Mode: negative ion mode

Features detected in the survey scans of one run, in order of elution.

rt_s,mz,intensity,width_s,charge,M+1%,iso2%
1082,527.687,2.3e1,3,-,-,-
1082,406.707,1.7e1,5,-,-,-
1083,379.781,3.0e1,9,-,-,-
1083,391.722,1.2e1,4,-,-,-
1083,322.764,1.1e1,6,-,-,-
1083,100.912,1.2e1,6,-,-,-
1084,615.695,2.9e1,9,-,-,-
1084,252.830,2.8e1,3,-,-,-
1084,576.673,1.9e1,4,-,-,-
1084,165.842,1.1e1,3,-,-,-
1084,164.846,2.3e1,6,-,-,-
1084,450.708,8.1e0,6,-,-,-
1085,469.779,3.9e1,8,-,-,-
1085,541.700,3.3e1,5,-,-,-
1085,492.713,1.9e1,8,-,-,-
1085,295.833,1.2e1,6,-,-,-
1085,130.890,1.2e1,3,-,-,-
1085,347.795,2.2e1,5,-,-,-
1085,508.715,1.9e1,5,-,-,-
1085,162.928,9.1e0,4,-,-,-
1085,691.599,9.1e0,5,-,-,-
1086,467.763,1.2e1,5,-,-,-
1086,569.677,1.0e1,2,-,-,-
1086,720.578,1.0e1,8,-,-,-
1086,100.930,2.0e1,5,-,-,-
1086,324.768,1.8e1,4,-,-,-
1086,757.569,1.2e1,4,-,-,-
1086,368.754,1.0e1,4,-,-,-
1087,207.836,1.9e1,3,-,-,-
1087,665.609,8.0e0,4,-,-,-
1087,253.837,3.6e1,3,-,-,-
1087,364.797,2.9e1,3,-,-,-
1087,136.866,1.5e1,5,-,-,-
1088,572.698,1.4e1,6,-,-,-
1088,137.007,4.6e1,9,-,-,-
1088,105.933,1.1e1,7,-,-,-
1088,504.715,1.1e1,6,-,-,-
1088,184.879,9.5e0,6,-,-,-
1089,560.690,1.8e1,4,-,-,-
1089,290.797,1.2e1,6,-,-,-
1089,580.672,1.1e1,5,-,-,-
1089,207.929,8.5e0,5,-,-,-
1090,260.859,1.1e1,3,-,-,-
1090,347.784,1.0e1,6,-,-,-
1090,152.897,2.3e1,5,-,-,-
1090,364.796,2.0e1,6,-,-,-
1090,134.982,8.1e0,4,-,-,-
1090,760.539,5.1e0,5,-,-,-
1090,129.937,5.1e0,7,-,-,-
1091,541.710,2.0e1,3,-,-,-
1091,363.790,1.3e1,4,-,-,-
1091,207.831,1.3e1,6,-,-,-
1091,298.825,7.1e0,5,-,-,-
1091,147.938,6.1e0,6,-,-,-
1091,787.526,5.1e0,6,-,-,-
1091,134.867,1.6e1,4,-,-,-
1091,172.864,1.1e1,4,-,-,-
1091,582.685,7.8e0,6,-,-,-
1092,145.932,2.5e1,4,-,-,-
1092,336.845,2.4e1,5,-,-,-
1092,129.879,1.3e1,4,-,-,-
1092,182.895,1.3e1,5,-,-,-
1092,103.924,1.1e1,3,-,-,-
1092,505.726,1.1e1,5,-,-,-
1092,627.631,7.1e0,3,-,-,-
1092,255.829,5.1e0,5,-,-,-
1092,183.014,1.9e1,6,-,-,-
1092,671.630,1.3e1,6,-,-,-
1092,105.935,7.4e0,5,-,-,-
1093,174.873,2.9e1,5,-,-,-
1093,116.928,1.6e1,3,-,-,-
1093,118.942,6.1e0,4,-,-,-
1094,152.892,2.2e1,4,-,-,-
1094,352.855,2.2e1,4,-,-,-
1094,160.889,1.5e1,5,-,-,-
1094,375.786,1.5e1,6,-,-,-
1094,673.603,1.1e1,5,-,-,-
1094,208.838,8.1e0,3,-,-,-
1094,373.792,5.1e0,5,-,-,-
1095,145.930,2.3e1,4,-,-,-
1095,132.872,9.1e0,4,-,-,-
1095,137.009,4.6e1,5,-,-,-
1096,376.794,9.2e0,5,-,-,-
1096,679.618,9.1e0,3,-,-,-
1096,299.815,6.5e0,5,-,-,-
1096,262.858,3.7e1,5,-,-,-
1096,379.774,1.3e1,5,-,-,-
1096,669.625,1.0e1,6,-,-,-
1096,521.704,6.1e0,3,-,-,-
1097,262.855,4.0e1,8,-,-,-
1097,100.949,6.1e0,7,-,-,-
1098,129.879,9.1e0,9,-,-,-
1098,235.866,5.1e0,5,-,-,-
1099,162.979,8.1e0,5,-,-,-
1099,365.782,6.8e0,3,-,-,-
1099,180.898,1.5e1,3,-,-,-
1100,451.697,5.1e0,7,-,-,-
1100,206.908,4.1e0,5,-,-,-
1100,307.859,3.6e1,4,-,-,-
1100,129.884,1.2e1,5,-,-,-
1100,294.829,9.3e0,3,-,-,-
1100,182.900,5.1e0,4,-,-,-
1101,375.791,6.1e0,5,-,-,-
1101,145.872,5.1e0,3,-,-,-
1102,408.784,7.8e0,6,-,-,-
1102,190.878,6.6e0,4,-,-,-
1102,614.708,5.1e0,5,-,-,-
1103,150.915,8.3e0,4,-,-,-
1103,319.808,6.1e0,7,-,-,-
1103,173.873,2.9e1,4,-,-,-
1103,116.930,9.1e0,9,-,-,-
1104,137.006,4.7e1,11,-,-,-
1104,541.709,1.1e1,6,-,-,-
1104,114.946,6.6e0,3,-,-,-
1104,262.859,2.4e1,12,-,-,-
1104,152.897,2.3e1,7,-,-,-
1104,105.927,6.1e0,4,-,-,-
1105,307.850,2.6e1,4,-,-,-
1105,570.712,1.3e1,3,-,-,-
1105,496.703,5.1e0,3,-,-,-
1106,103.916,7.4e0,5,-,-,-
1106,144.941,7.1e0,4,-,-,-
1106,492.718,5.1e0,3,-,-,-
1106,145.871,5.0e0,3,-,-,-
1107,145.930,1.3e1,5,-,-,-
1107,132.866,8.1e0,8,-,-,-
1107,685.634,6.1e0,5,-,-,-
1107,130.889,6.0e0,4,-,-,-
1107,381.767,4.1e0,4,-,-,-
1108,469.774,1.6e1,6,-,-,-
1108,134.862,1.0e1,5,-,-,-
1108,488.712,7.1e0,6,-,-,-
1108,123.900,5.1e0,3,-,-,-
1109,263.866,2.8e1,7,-,-,-
1109,375.795,6.1e0,4,-,-,-
1109,178.977,5.1e0,4,-,-,-
1109,162.896,1.0e1,3,-,-,-
1109,118.991,9.1e0,2,-,-,-
1109,100.928,6.1e0,4,-,-,-
1109,459.716,4.1e0,4,-,-,-
1110,148.901,6.1e0,6,-,-,-
1110,129.880,7.7e0,5,-,-,-
1110,295.838,4.1e0,6,-,-,-
1111,134.990,6.1e0,6,-,-,-
1111,655.662,6.1e0,6,-,-,-
1111,164.886,6.1e0,4,-,-,-
1111,376.774,4.4e0,3,-,-,-
1112,186.874,9.1e0,6,-,-,-
1112,132.870,8.1e0,5,-,-,-
1112,128.933,5.1e0,4,-,-,-
1112,272.861,4.1e0,3,-,-,-
1113,159.887,7.4e0,7,-,-,-
1113,250.844,4.1e0,4,-,-,-
1113,173.867,2.9e1,8,-,-,-
1114,346.785,5.1e0,4,-,-,-
1115,379.785,9.5e0,5,-,-,-
1115,557.719,5.1e0,5,-,-,-
1115,115.921,4.1e0,4,-,-,-
1115,264.863,5.1e0,5,-,-,-
1116,190.928,3.0e1,16,-,-,-
1116,262.861,2.1e1,8,-,-,-
1116,146.892,7.4e0,4,-,-,-
1116,335.788,4.1e0,4,-,-,-
1116,422.795,5.1e0,5,-,-,-
1116,100.958,5.1e0,4,-,-,-
1117,379.793,6.1e0,5,-,-,-
1117,136.867,5.1e0,3,-,-,-
1117,492.727,4.5e0,3,-,-,-
1118,217.861,2.4e1,4,-,-,-
1118,183.017,1.2e1,6,-,-,-
1118,143.899,4.1e0,5,-,-,-
1118,136.908,6.1e0,6,-,-,-
1120,218.869,1.7e1,8,-,-,-
1120,162.989,5.1e0,4,-,-,-
1120,152.895,1.6e1,9,-,-,-
1120,150.916,9.1e0,5,-,-,-
1120,156.897,9.1e0,6,-,-,-
1120,605.664,7.1e0,6,-,-,-
1120,118.995,6.1e0,6,-,-,-
1121,105.932,8.0e0,4,-,-,-
1121,538.706,4.1e0,3,-,-,-
1122,173.871,2.5e1,8,-,-,-
1122,161.887,5.1e0,5,-,-,-
1122,146.938,3.1e1,8,-,-,-
1123,217.856,1.9e1,4,-,-,-
1123,278.845,8.1e0,4,-,-,-
1123,138.014,6.4e0,4,-,-,-
1124,103.919,1.1e1,6,-,-,-
1124,134.986,6.1e0,6,-,-,-
1125,183.012,1.8e1,8,-,-,-
1125,570.707,6.1e0,6,-,-,-
1125,137.008,5.5e1,28,-,-,-
1126,116.929,1.3e1,5,-,-,-
1126,180.898,8.1e0,9,-,-,-
1126,144.953,5.1e0,3,-,-,-
1127,156.891,9.1e0,7,-,-,-
1127,118.990,7.1e0,4,-,-,-
1127,115.925,5.1e0,5,-,-,-
1127,307.858,1.3e1,8,-,-,-
1127,150.918,1.2e1,6,-,-,-
